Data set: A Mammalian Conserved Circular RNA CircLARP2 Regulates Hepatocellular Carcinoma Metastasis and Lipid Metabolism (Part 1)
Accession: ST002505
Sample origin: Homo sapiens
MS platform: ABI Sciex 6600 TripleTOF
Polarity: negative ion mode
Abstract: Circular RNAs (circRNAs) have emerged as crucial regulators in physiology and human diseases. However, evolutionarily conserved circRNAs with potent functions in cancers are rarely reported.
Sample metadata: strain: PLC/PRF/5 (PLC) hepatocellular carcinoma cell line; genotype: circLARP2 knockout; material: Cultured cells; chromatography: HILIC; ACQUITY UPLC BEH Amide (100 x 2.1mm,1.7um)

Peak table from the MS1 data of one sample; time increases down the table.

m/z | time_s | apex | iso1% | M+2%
1629.124 | 615 | 2.4e5 | - | -
916.594 | 615 | 2.0e5 | - | -
798.569 | 616 | 9.4e5 | 53 | -
776.602 | 616 | 3.4e5 | - | -
582.512 | 616 | 1.6e5 | - | -
808.610 | 617 | 1.9e5 | - | -
1622.170 | 617 | 1.9e5 | 87 | -
783.575 | 617 | 1.8e5 | - | -
758.583 | 618 | 7.1e5 | 40 | -
1611.085 | 618 | 3.9e5 | 71 | -
946.583 | 618 | 3.7e5 | 44 | -
1596.159 | 618 | 3.0e5 | 88 | -
770.500 | 618 | 2.3e5 | - | -
710.515 | 618 | 1.5e5 | - | -
939.599 | 619 | 4.6e5 | 52 | -
896.566 | 619 | 3.6e5 | - | -
827.583 | 619 | 1.9e5 | - | -
762.185 | 619 | 1.9e5 | - | -
1440.084 | 620 | 1.1e6 | 103 | 60
774.570 | 620 | 1.1e6 | - | -
1506.090 | 620 | 8.0e5 | 99 | -
1556.106 | 620 | 6.5e5 | 92 | 62
958.522 | 620 | 5.6e5 | 99 | -
852.475 | 620 | 3.8e5 | 53 | -
1464.058 | 620 | 3.7e5 | 77 | -
736.530 | 620 | 3.7e5 | 64 | -
741.494 | 620 | 2.2e5 | - | -
822.568 | 620 | 2.1e5 | - | -
1583.130 | 620 | 1.7e5 | - | -
491.361 | 620 | 1.7e5 | - | -
303.234 | 620 | 5.7e5 | - | -
1426.033 | 620 | 4.6e5 | 86 | -
1468.016 | 620 | 2.7e5 | - | -
767.509 | 620 | 1.8e5 | - | -
672.825 | 620 | 1.5e5 | - | -
1532.110 | 621 | 5.3e5 | 93 | -
687.500 | 621 | 4.4e5 | - | -
436.284 | 621 | 3.6e5 | - | -
787.537 | 621 | 2.2e5 | - | -
845.603 | 621 | 1.7e5 | - | -
960.024 | 621 | 1.6e5 | - | -
293.177 | 621 | 1.6e5 | - | -
722.175 | 622 | 4.4e5 | - | -
723.885 | 622 | 2.9e5 | - | -
1518.124 | 622 | 1.8e5 | - | -
1428.080 | 622 | 1.8e5 | 86 | -
835.534 | 622 | 1.8e5 | - | -
418.274 | 622 | 1.7e5 | - | -
816.520 | 623 | 1.1e6 | 39 | -
1422.036 | 623 | 6.7e5 | 87 | 43
1492.119 | 623 | 5.3e5 | 98 | 72
690.547 | 623 | 4.7e5 | 37 | -
1452.057 | 623 | 4.2e5 | - | -
749.167 | 623 | 1.9e5 | - | -
1584.139 | 623 | 1.9e5 | - | -
1498.065 | 624 | 1.0e6 | 83 | 50
688.531 | 624 | 6.5e5 | 55 | -
748.916 | 624 | 4.2e5 | 50 | -
820.588 | 624 | 3.0e5 | - | -
922.582 | 624 | 2.2e5 | - | -
1478.064 | 624 | 2.2e5 | - | -
1502.085 | 624 | 2.0e5 | - | -
846.551 | 625 | 8.5e5 | 54 | -
888.613 | 625 | 8.2e5 | 36 | -
838.560 | 625 | 8.1e5 | 57 | -
1454.119 | 625 | 5.5e5 | - | -
1522.144 | 625 | 5.3e5 | 94 | -
754.577 | 625 | 4.6e5 | 61 | -
1433.082 | 625 | 3.1e5 | - | -
1520.113 | 625 | 2.6e5 | 114 | -
1479.132 | 626 | 4.7e5 | 122 | -
1549.165 | 626 | 4.5e5 | - | -
1462.086 | 626 | 2.7e5 | - | -
1511.142 | 627 | 5.5e5 | - | -
778.969 | 627 | 4.0e5 | - | -
1597.139 | 627 | 2.3e5 | - | -
800.583 | 628 | 8.3e5 | - | -
1572.159 | 628 | 6.3e5 | 95 | 92
1488.105 | 628 | 6.3e5 | 68 | 50
1623.149 | 628 | 5.8e5 | 122 | -
801.619 | 628 | 4.6e5 | - | -
217.779 | 628 | 2.4e5 | - | -
1534.132 | 629 | 1.0e6 | - | -
826.601 | 629 | 6.5e5 | - | -
848.607 | 629 | 3.1e5 | - | -
255.234 | 629 | 2.8e5 | - | -
888.647 | 630 | 9.6e5 | - | -
1632.143 | 630 | 6.2e5 | - | -
714.548 | 630 | 3.8e5 | - | -
1598.182 | 631 | 5.1e5 | - | -
745.504 | 632 | 1.2e6 | - | -
201.272 | 632 | 4.1e5 | - | -
836.606 | 632 | 1.0e6 | 74 | -
850.586 | 632 | 7.3e5 | - | -
1510.134 | 634 | 5.4e5 | - | -
809.595 | 635 | 6.6e5 | - | -
1458.095 | 636 | 6.2e5 | 110 | -
1614.170 | 636 | 4.2e5 | - | -
751.548 | 637 | 9.5e5 | - | -
890.633 | 637 | 6.1e5 | - | -
281.249 | 638 | 7.8e5 | - | -
1537.158 | 638 | 5.2e5 | - | -
801.617 | 639 | 8.4e5 | - | -
1640.190 | 639 | 6.9e5 | 130 | -
777.555 | 639 | 6.8e5 | - | -
1484.110 | 639 | 6.5e5 | 75 | -
754.579 | 639 | 5.6e5 | - | -
1624.203 | 639 | 4.7e5 | - | -
1527.121 | 640 | 5.6e5 | - | -
786.548 | 641 | 7.0e5 | - | -
746.518 | 641 | 4.8e5 | - | -
1600.192 | 641 | 4.7e5 | 83 | -
1329.060 | 641 | 4.7e5 | - | -
1626.210 | 641 | 4.4e5 | 78 | -
716.562 | 642 | 1.0e6 | 49 | -
701.514 | 642 | 7.5e5 | - | -
868.609 | 642 | 5.5e5 | - | -
1342.093 | 642 | 4.7e5 | 74 | -
820.566 | 643 | 4.7e5 | - | -
217.777 | 643 | 2.3e5 | - | -
1561.147 | 643 | 8.1e5 | 129 | -
572.484 | 643 | 4.9e5 | - | -
570.511 | 644 | 2.4e5 | - | -
1553.147 | 645 | 6.7e5 | - | -
1522.127 | 645 | 5.1e5 | 85 | -
1286.043 | 645 | 2.6e5 | - | -
747.517 | 645 | 2.5e5 | - | -
887.567 | 645 | 1.9e5 | - | -
1534.125 | 646 | 1.0e6 | 115 | 57
901.584 | 646 | 9.0e5 | 50 | -
852.614 | 646 | 7.0e5 | - | -
1560.143 | 646 | 5.9e5 | - | -
673.504 | 646 | 3.4e5 | - | -
742.578 | 646 | 2.8e5 | - | -
1622.175 | 646 | 1.9e5 | - | -
826.600 | 647 | 1.2e6 | 52 | -
1579.177 | 647 | 8.7e5 | 54 | -
816.518 | 647 | 5.6e5 | 59 | -
1508.110 | 647 | 5.2e5 | 82 | -
1648.193 | 647 | 5.0e5 | 90 | 67
1496.110 | 647 | 3.1e5 | 81 | -
1589.192 | 647 | 2.0e5 | - | -
932.642 | 648 | 5.8e5 | 66 | 32
888.615 | 648 | 5.1e5 | - | -
1642.203 | 648 | 4.9e5 | 108 | 92
860.568 | 648 | 4.0e5 | - | -
775.597 | 648 | 2.6e5 | - | -
1612.192 | 648 | 1.5e5 | - | -
1604.187 | 649 | 5.3e5 | 95 | 68
1675.180 | 649 | 5.1e5 | 99 | 66
660.499 | 649 | 5.1e5 | - | -
924.596 | 649 | 4.3e5 | 53 | -
957.571 | 650 | 6.0e5 | 48 | -
842.625 | 650 | 5.7e5 | - | -
753.565 | 650 | 3.7e5 | - | -
1466.062 | 650 | 2.8e5 | 76 | -
1598.178 | 650 | 2.5e5 | 119 | 93
789.621 | 651 | 3.6e5 | - | -
235.926 | 651 | 3.2e5 | - | -
562.522 | 651 | 2.9e5 | - | -
798.596 | 651 | 2.4e5 | - | -
1630.202 | 651 | 1.5e5 | - | -
1607.113 | 652 | 4.1e5 | 113 | 62
1464.107 | 652 | 4.0e5 | 79 | -
887.585 | 652 | 1.8e5 | - | -
853.649 | 653 | 1.1e6 | 56 | -
1442.062 | 653 | 5.2e5 | 63 | -
1512.133 | 653 | 3.6e5 | - | -
716.877 | 654 | 1.1e6 | - | -
281.249 | 654 | 6.7e5 | 21 | -
846.484 | 654 | 5.0e5 | - | -
1456.050 | 654 | 3.8e5 | 74 | -
1404.047 | 654 | 3.0e5 | 99 | -
1626.950 | 654 | 3.0e5 | - | -
760.581 | 654 | 2.7e5 | - | -
1531.147 | 654 | 2.4e5 | - | -
716.190 | 655 | 8.4e5 | - | -
726.592 | 655 | 7.9e5 | 55 | -
842.590 | 655 | 7.4e5 | 61 | -
869.615 | 655 | 2.7e5 | - | -
1506.059 | 656 | 2.9e5 | - | -
1540.139 | 657 | 6.9e5 | 110 | 56
1455.067 | 657 | 4.4e5 | - | -
877.582 | 657 | 4.1e5 | 76 | -
1526.121 | 657 | 3.7e5 | 103 | -
1552.138 | 658 | 1.0e6 | 104 | 85
800.584 | 658 | 6.5e5 | - | -
217.773 | 658 | 2.9e5 | - | -
756.550 | 658 | 2.5e5 | - | -
1560.107 | 659 | 4.8e5 | 106 | -
1532.073 | 659 | 4.5e5 | - | -
1538.122 | 659 | 4.4e5 | - | -
1468.081 | 659 | 4.3e5 | - | -
896.499 | 659 | 3.8e5 | - | -
1586.154 | 659 | 3.2e5 | 103 | -
303.234 | 659 | 3.2e5 | - | -
742.915 | 660 | 1.0e6 | 42 | -
906.628 | 660 | 7.6e5 | 76 | -
767.935 | 660 | 4.2e5 | - | -
742.193 | 660 | 3.9e5 | - | -
